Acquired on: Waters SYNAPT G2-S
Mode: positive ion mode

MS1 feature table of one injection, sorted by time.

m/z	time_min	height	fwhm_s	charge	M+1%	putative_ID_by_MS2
337.2730	12.56	3.9e4	17	-	-
484.2800	12.56	2.5e4	30	-	-
623.4321	12.56	1.6e4	14	-	-
770.4696	12.56	9.1e3	14	-	-
572.4343	12.62	1.0e6	17	-	-
528.4083	12.62	9.9e5	17	1	27
616.4603	12.62	7.6e5	17	1	30
660.4862	12.62	4.2e5	17	1	32
423.3298	12.62	2.9e5	17	-	-
704.5121	12.62	1.7e5	14	1	33
133.0861	12.62	5.7e4	17	-	-
279.2309	12.62	4.0e4	21	-	-
505.3102	12.62	4.0e4	34	1	27
195.1226	12.62	3.2e4	21	-	-
177.1122	12.62	3.2e4	17	-	-
239.1482	12.62	3.0e4	21	-	-
283.1742	12.62	2.3e4	12	-	-
221.1378	12.62	1.2e4	12	-	-
184.0732	12.71	1.3e6	17	1	4	C5H15NO4P+
518.3192	12.71	6.0e5	21	1	23
508.3374	12.71	1.0e5	21	-	-
599.4354	12.71	9.5e4	17	1	30
570.3492	12.71	3.9e4	17	-	-
124.9999	12.71	3.5e4	30	-	-
240.0963	12.71	8.1e3	44	-	-
385.2721	12.77	6.8e4	26	-	-
529.3463	12.77	2.3e4	26	-	-
327.2310	12.77	1.1e4	21	-	-
805.5600	12.77	9.8e3	14	-	-
496.3383	12.85	9.1e6	21	1	50	C24H51NO7P+
478.3270	12.85	1.2e6	16	1	23
104.1073	12.85	3.2e5	21	1	4
459.2462	12.85	6.2e4	16	1	21
258.1093	12.85	9.5e3	30	-	-
570.2798	12.92	4.5e5	17	1	27	C28H45NO9P+
592.2612	12.92	9.3e4	21	1	28
552.2692	12.92	8.2e4	17	-	-
542.4226	12.92	2.7e4	17	-	-
311.2357	12.92	1.8e4	21	-	-
465.2374	12.92	1.3e4	17	-	-
608.2350	12.92	9.9e3	17	-	-
522.3541	12.98	8.5e6	12	1	49	C26H53NO7P+
480.3062	12.98	5.2e5	16	-	-
504.3420	12.98	4.8e5	12	1	25
544.3348	12.98	4.4e5	12	1	25	C26H52NO7P [M+Na]+
339.2881	12.98	1.7e5	16	-	-
462.2956	12.98	1.6e5	25	1	23
560.3083	12.98	6.3e4	12	1	29
485.2608	12.98	5.2e4	12	-	-
502.2881	12.98	4.3e4	21	-	-
625.4506	12.98	8.6e3	12	-	-
546.2802	13.06	2.2e5	14	1	26	C26H44NO9P [M+H]+
732.5449	13.06	1.6e5	17	1	36
480.3422	13.06	8.1e4	17	-	-
528.2691	13.06	5.6e4	14	1	27
568.2620	13.06	5.3e4	14	1	26
361.2722	13.06	3.3e4	17	1	26
285.2202	13.06	2.3e4	17	-	-
441.2376	13.06	2.0e4	17	-	-
608.3880	13.06	1.7e4	26	-	-
287.2359	13.06	1.4e4	14	-	-
269.2256	13.06	1.0e4	17	-	-
548.3686	13.12	7.2e5	12	-	-
764.5184	13.12	1.8e5	30	1	44	PE 38:6, C43H74NO8P [M+H]+
570.3505	13.12	1.2e5	21	1	30
623.5001	13.12	5.0e4	34	1	42
786.5001	13.12	2.6e4	47	1	49
510.3532	13.21	8.6e5	12	1	24
532.3348	13.21	1.5e5	12	1	25
508.3735	13.21	1.5e5	23	1	25
730.5343	13.21	2.1e4	35	1	41
758.5653	13.27	2.0e6	60	1	43	C42H81NO8P+
756.5499	13.27	3.9e5	35	1	42
790.5339	13.27	9.8e4	25	1	50
649.5157	13.27	2.4e4	25	1	45
818.5060	13.27	1.6e4	47	1	53
848.5356	13.27	1.2e4	34	-	-
674.4340	13.27	1.1e4	13	-	-
690.4784	13.27	1.1e4	18	-	-
668.4642	13.27	1.0e4	18	-	-
277.2149	13.27	9.8e3	21	-	-
184.0732	13.35	3.4e5	25	1	5	C5H15NO4P+
794.5053	13.35	4.4e4	25	1	55
580.4129	13.35	3.8e4	16	2	59
602.4256	13.35	3.4e4	16	2	68
558.3994	13.35	2.8e4	16	2	62
624.4383	13.35	2.3e4	13	-	-
646.4522	13.35	1.6e4	18	-	-
549.8869	13.35	1.1e4	16	-	-
758.6814	13.35	8.9e3	30	1	35
780.5479	13.42	2.0e6	18	1	43
546.3505	13.42	1.9e6	30	1	27	LPC 18:0, C26H54NO7P [M+Na]+
782.5638	13.42	9.0e5	39	1	38
804.5470	13.42	6.6e5	18	1	44
303.2309	13.42	6.4e5	21	-	-
778.5315	13.42	2.8e5	18	1	42
820.5204	13.42	1.1e5	26	1	44
802.5311	13.42	8.7e4	30	1	47
768.5487	13.42	3.1e4	43	1	49
263.2362	13.42	2.4e4	21	-	-
745.4734	13.42	2.4e4	18	-	-
812.5152	13.42	2.3e4	26	1	47
794.5626	13.42	2.1e4	85	1	46
752.5160	13.42	1.7e4	18	1	42
245.2259	13.42	1.5e4	21	-	-
788.5041	13.42	1.2e4	26	-	-
719.4577	13.42	1.0e4	30	-	-
503.2512	13.42	9.4e3	21	1	23
482.3220	13.48	2.1e6	16	1	23
464.3116	13.48	8.1e5	16	1	23
341.3038	13.48	7.0e5	21	1	20
504.3037	13.48	4.9e5	16	1	23
461.2617	13.48	6.2e4	16	-	-
746.5586	13.48	5.4e4	16	1	40
790.5838	13.48	4.8e4	16	1	44
702.5326	13.48	3.5e4	21	1	39
526.2865	13.48	1.4e4	18	-	-
751.5145	13.48	1.3e4	16	-	-
550.6254	13.48	1.2e4	26	1	42
301.2146	13.48	1.1e4	13	-	-
707.4881	13.48	8.6e3	16	-	-
524.3690	13.56	6.2e6	21	1	34	LPC 18:0, C26H54NO7P [M+H]+
562.3243	13.56	2.8e5	21	1	26
506.3583	13.56	2.3e5	21	1	26	C26H53NO6P+
104.1073	13.56	7.9e4	18	-	-
570.4543	13.56	3.3e4	18	1	28
627.4675	13.56	3.2e4	18	-	-
526.4283	13.56	3.1e4	18	1	31
614.4804	13.56	3.0e4	18	1	32
658.5067	13.56	3.0e4	21	1	38
482.4029	13.56	1.3e4	21	-	-
525.4091	13.56	1.1e4	16	-	-
465.3760	13.56	9.8e3	18	-	-
550.3842	13.62	2.2e5	18	1	28	LPC 20:1, C28H56NO7P [M+H]+
572.3661	13.62	1.1e5	13	1	29
487.2774	13.62	1.0e5	25	-	-
588.3408	13.62	2.7e4	18	-	-
175.1479	13.62	1.3e4	43	-	-
443.3321	13.62	9.9e3	14	-	-
780.5475	13.71	1.5e6	21	1	44	C42H80NNaO8P+
796.5207	13.71	2.6e5	25	1	42
672.4174	13.71	5.4e4	18	-	-
721.4742	13.71	4.4e4	21	1	50
650.4357	13.71	3.7e4	18	1	36
518.3193	13.71	3.0e4	21	1	27
808.0525	13.71	1.4e4	25	-	-
754.5317	13.71	1.4e4	21	-	-
806.5078	13.71	1.3e4	35	1	67
799.5250	13.71	1.1e4	25	-	-
806.6203	13.71	9.7e3	57	-	-
828.4930	13.71	9.3e3	56	1	84
807.6185	13.71	8.5e3	43	-	-
478.3271	13.71	8.2e3	25	-	-
806.5656	13.77	5.0e6	48	1	50	PC 38:6, C46H80NO8P [M+H]+
828.5475	13.77	4.5e6	25	1	49	C46H80NO8P [M+Na]+
844.5208	13.77	8.6e5	30	1	46
769.4742	13.77	1.7e5	25	1	45
269.2254	13.77	6.5e4	21	-	-
645.4817	13.77	3.5e4	25	1	40
785.4478	13.77	3.1e4	48	1	49
737.4477	13.77	1.2e4	55	-	-
832.5802	13.86	9.0e5	51	1	47	PC 40:7, C48H82NO8P [M+H]+
488.2850	13.86	7.6e4	16	-	-
702.4643	13.86	1.3e4	21	1	38
796.4734	13.92	2.6e4	30	-	-
706.4986	13.92	1.1e4	12	-	-
410.2343	13.92	1.0e4	21	-	-
828.4865	13.92	8.9e3	30	-	-
790.5221	13.98	4.8e4	17	1	44
812.5021	13.98	2.5e4	16	1	31
610.1809	13.98	1.1e4	21	1	61
830.5031	13.98	8.8e3	43	-	-
538.3841	14.06	7.2e4	35	-	-
792.5488	14.06	6.5e4	34	1	43
816.5366	14.06	3.6e4	26	1	41
814.5317	14.06	2.8e4	30	1	43
510.3889	14.06	2.2e4	30	1	31
651.5305	14.06	1.7e4	26	1	47
344.2610	14.06	8.6e3	12	-	-
810.5956	14.13	2.3e5	51	1	42	PC 38:4, C46H84NO8P [M+H]+
283.2622	14.13	9.6e3	34	-	-
838.5148	14.21	1.7e4	30	-	-
678.4666	14.21	1.1e4	21	1	46
778.5331	14.27	2.3e5	21	1	42
848.5463	14.27	7.3e4	46	1	41
560.3660	14.27	5.3e4	43	1	30
794.5052	14.27	5.0e4	51	-	-
795.4988	14.27	4.3e4	51	-	-
361.2723	14.27	2.7e4	56	-	-
818.5613	14.27	2.2e4	30	1	45
796.5794	14.27	1.9e4	44	1	46
532.3709	14.27	1.8e4	21	-	-
726.4631	14.27	1.7e4	18	-	-
700.4523	14.27	1.6e4	34	-	-
611.3615	14.27	1.5e4	13	-	-
685.4313	14.27	1.4e4	18	-	-
747.4884	14.27	1.4e4	18	-	-
836.5361	14.27	1.3e4	34	1	20
773.5056	14.27	1.2e4	21	-	-
704.4820	14.27	1.1e4	25	1	54
748.5241	14.27	8.6e3	18	-	-
703.5448	14.27	8.3e3	35	-	-
643.2823	14.36	1.0e5	42	1	31
843.5785	14.36	9.3e4	30	1	51
603.2900	14.36	8.3e4	47	1	30
659.2562	14.36	2.2e4	47	1	35
665.2638	14.36	1.8e4	39	1	39
621.2998	14.36	1.3e4	47	1	31
681.2376	14.36	1.1e4	39	1	36
585.2793	14.36	1.1e4	47	1	34
832.5199	14.36	8.2e3	56	1	38
756.0286	14.42	2.2e5	25	-	-
777.5399	14.42	2.0e5	26	-	-
733.5140	14.42	9.9e4	12	2	77
539.3855	14.42	4.4e4	42	-	-
784.4860	14.42	1.7e4	34	1	24
221.1377	14.42	1.4e4	21	-	-
177.1118	14.42	1.3e4	26	-	-
133.0861	14.42	1.2e4	21	-	-
689.4879	14.48	4.5e5	16	2	72
711.5011	14.48	2.4e5	21	-	-
667.4745	14.48	2.0e5	16	-	-
740.5185	14.48	1.5e5	21	1	42
788.5157	14.48	6.3e4	21	1	45
762.5008	14.48	5.7e4	21	1	47
599.5001	14.48	5.4e4	21	1	43
645.4620	14.48	2.2e4	12	-	-
778.4749	14.48	2.0e4	16	1	48
804.4907	14.48	1.9e4	21	1	55
810.5004	14.48	1.7e4	21	1	49
279.0923	14.48	1.4e4	138	1	21
281.0502	14.48	8.8e3	12	-	-
766.5337	14.56	1.9e5	21	1	43
744.5498	14.56	7.7e4	30	1	46	C41H79NO8P+
625.5154	14.56	5.0e4	21	1	45
579.2668	14.56	2.7e4	21	1	31
782.5061	14.56	1.9e4	51	1	53
808.5173	14.56	1.6e4	30	1	42
539.2744	14.56	1.4e4	21	1	34
521.2632	14.56	9.3e3	25	-	-
770.5652	14.63	6.9e4	26	1	44	C43H81NO8P+
800.5379	14.63	1.3e4	90	-	-
259.1687	14.63	1.1e4	12	-	-
341.3037	14.63	9.0e3	17	-	-
436.2481	14.71	1.7e4	21	1	24
731.4134	14.71	1.4e4	14	-	-
619.2850	14.71	1.3e4	21	1	38
834.5957	14.77	2.6e5	42	1	47	C48H85NO8P+
434.2342	14.77	1.2e5	21	1	24
456.2157	14.77	4.8e4	21	1	25
552.3994	14.77	4.4e4	48	1	38	LPC 20:0, C28H58NO7P [M+H]+
309.2203	14.77	2.5e4	21	1	22
478.1976	14.77	2.4e4	21	1	29
494.1713	14.77	1.6e4	21	1	24
472.1893	14.77	1.3e4	21	1	28
281.2253	14.77	1.1e4	21	-	-
782.5651	14.86	4.6e6	35	1	47
808.5805	14.86	9.6e5	39	1	47
760.5808	14.86	4.0e5	44	1	42	PC 34:1, C42H82NO8P [M+H]+
413.2633	14.86	1.3e4	25	-	-
337.2724	14.92	1.3e4	44	1	24
412.2500	14.92	1.1e4	21	-	-
473.2641	14.92	8.6e3	21	-	-
804.5474	14.98	3.3e6	16	1	46
663.4506	14.98	2.6e6	16	1	43	Tris(2,4-di-tert-butylphenyl)phosphate, C42H63O4P [M+H]+
820.5212	14.98	7.9e5	34	1	45
830.5621	14.98	7.2e5	16	1	46
685.4320	14.98	4.9e5	16	1	42
607.3884	14.98	3.3e5	16	1	38
846.5366	14.98	1.7e5	39	1	45
701.4058	14.98	1.4e5	16	1	41
327.0770	14.98	1.2e5	16	1	16
495.2636	14.98	1.2e5	16	1	30
383.1392	14.98	1.2e5	16	1	20
745.4742	14.98	1.1e5	16	1	44
439.2013	14.98	1.1e5	16	1	27
551.3258	14.98	8.8e4	16	1	35
799.5369	14.98	3.5e4	86	-	-
812.5358	14.98	3.4e4	46	1	46
574.3811	14.98	3.1e4	16	1	30
761.4478	14.98	3.0e4	44	1	46
790.5543	14.98	2.8e4	60	-	-
771.4894	14.98	2.5e4	16	1	58
621.4827	14.98	2.0e4	16	1	45
842.5667	14.98	1.3e4	43	-	-
531.2664	14.98	1.1e4	21	1	30
783.5209	14.98	1.1e4	34	-	-
783.1964	14.98	1.0e4	13	-	-
388.2502	14.98	1.0e4	21	-	-
723.4914	14.98	9.1e3	16	-	-
818.5492	14.98	8.6e3	26	-	-
680.4675	15.06	1.7e5	21	-	-
724.4927	15.06	3.7e4	18	-	-
739.5035	15.06	1.8e4	26	-	-
636.4422	15.13	3.8e5	21	-	-
813.5673	15.21	1.4e5	21	-	-
578.4102	15.21	1.3e5	18	-	-
838.5534	15.21	2.8e4	43	1	28
815.5692	15.21	9.8e3	39	-	-
828.5060	15.21	9.6e3	39	1	42
769.5428	15.27	5.8e5	18	-	-
791.5553	15.27	3.0e5	18	-	-
716.5189	15.27	3.1e4	21	1	52
742.5334	15.27	2.5e4	21	1	49
794.5335	15.27	2.4e4	26	-	-
750.5090	15.27	2.0e4	25	-	-
793.5621	15.27	1.8e4	30	-	-
575.5005	15.27	1.6e4	21	1	42
221.1375	15.27	1.6e4	18	-	-
133.0860	15.27	1.6e4	18	-	-
788.5361	15.27	1.5e4	34	1	31
177.1117	15.27	1.5e4	21	-	-
738.5000	15.27	1.3e4	21	-	-
760.4818	15.27	8.3e3	16	-	-
703.5033	15.36	5.6e5	21	-	-
681.4905	15.36	5.4e5	16	-	-
758.2178	15.36	3.6e5	21	1	69
726.5192	15.36	4.5e4	13	-	-
820.5789	15.36	2.1e4	56	1	51
281.0501	15.36	2.0e4	26	1	25
810.5117	15.36	1.4e4	18	1	43
764.5158	15.36	1.4e4	21	1	47
601.5152	15.36	1.2e4	21	-	-
840.5694	15.36	1.1e4	39	-	-
441.2950	15.36	9.9e3	26	-	-
355.0688	15.36	9.5e3	26	-	-
341.0167	15.36	8.5e3	21	-	-
659.4772	15.42	1.3e5	13	-	-
786.5945	15.42	1.1e5	55	1	44	PC 36:2, C44H84NO8P [M+H]+
467.2027	15.42	3.2e4	13	-	-
849.5017	15.42	3.0e4	21	-	-
483.1767	15.42	2.8e4	13	-	-
385.2719	15.42	2.6e4	25	1	24
831.4921	15.42	2.0e4	25	1	74
814.5527	15.42	1.4e4	48	1	42
499.1496	15.42	9.4e3	26	1	20
841.4941	15.42	8.5e3	21	-	-
595.2824	15.48	1.4e5	17	1	25
732.5497	15.48	1.1e5	26	1	41
824.5490	15.48	4.4e4	35	1	40
617.2642	15.48	4.3e4	12	1	28
665.2636	15.48	4.0e4	16	1	29
770.5061	15.48	4.0e4	21	1	52
659.2558	15.48	3.4e4	16	1	34
611.2563	15.48	2.8e4	16	-	-
768.5493	15.48	2.5e4	21	-	-
633.2377	15.48	2.3e4	12	-	-
681.2374	15.48	2.0e4	16	1	26
667.2791	15.48	1.3e4	16	-	-
619.2814	15.48	1.2e4	21	-	-
661.2652	15.48	1.1e4	12	-	-
363.2874	15.48	1.1e4	21	1	24
758.5657	15.56	8.8e5	17	1	43	PC 34:2, C42H80NO8P [M+H]+
780.5474	15.56	4.5e5	21	1	43
796.5215	15.56	4.1e5	17	1	43
643.2820	15.56	1.5e5	21	1	29
313.2727	15.56	1.1e5	21	1	18
621.2985	15.56	6.2e4	17	1	30
537.2796	15.56	4.2e4	17	1	27
754.5314	15.56	4.2e4	21	1	44
849.5384	15.56	3.1e4	21	-	-
555.2899	15.56	3.1e4	21	-	-
563.2951	15.56	2.1e4	17	1	26
721.4739	15.56	1.7e4	21	1	46
808.5070	15.56	1.6e4	21	1	51
737.4476	15.56	1.5e4	17	1	44
810.5243	15.56	1.3e4	30	1	27
836.5357	15.56	1.2e4	26	1	41
844.5308	15.56	1.2e4	21	-	-
830.4941	15.56	9.3e3	14	-	-
627.5310	15.56	8.5e3	21	1	51
603.2899	15.63	1.2e5	25	1	29
339.2881	15.63	4.9e4	21	1	22
361.2722	15.63	3.9e4	25	1	24
581.3054	15.63	2.2e4	17	1	31
498.2799	15.63	2.1e4	17	-	-
480.2702	15.63	1.5e4	22	-	-
341.3031	15.63	1.4e4	22	-	-
585.2788	15.63	1.4e4	25	1	36
269.2255	15.63	1.4e4	25	-	-
623.5000	15.63	1.1e4	21	1	43
546.3505	15.63	1.0e4	21	1	28
287.2360	15.63	8.1e3	25	-	-
546.2793	15.71	1.2e4	17	-	-
570.2789	15.71	1.2e4	17	-	-
637.2672	15.71	1.1e4	17	1	24
827.0050	15.92	1.6e4	12	-	-
814.4744	15.92	1.4e4	16	-	-
814.4040	15.92	1.2e4	16	-	-
814.6084	15.92	1.1e4	16	-	-
814.2059	15.92	1.1e4	12	3	103
808.6520	15.92	9.4e3	21	3	134
827.1805	15.92	8.7e3	21	-	-
808.9033	15.92	8.4e3	21	-	-
808.7925	15.98	2.0e4	17	-	-
808.8425	15.98	1.6e4	21	-	-
808.7442	15.98	1.5e4	21	-	-
808.6924	15.98	1.4e4	21	-	-
808.8881	15.98	1.3e4	21	-	-
763.3150	15.98	1.1e4	16	2	72
808.9416	15.98	1.1e4	21	-	-
808.6367	15.98	1.0e4	16	2	56
770.3760	15.98	1.0e4	16	-	-
770.3253	15.98	1.0e4	21	-	-
827.7462	15.98	9.7e3	16	-	-
763.5003	15.98	9.1e3	16	-	-
809.0450	15.98	8.4e3	21	-	-
826.8731	15.98	8.3e3	16	-	-
770.2796	15.98	8.2e3	21	-	-
770.4240	15.98	8.1e3	21	-	-
827.5355	15.98	8.0e3	21	-	-
113.9637	16.06	1.8e4	21	-	-
246.8616	16.06	1.3e4	30	-	-
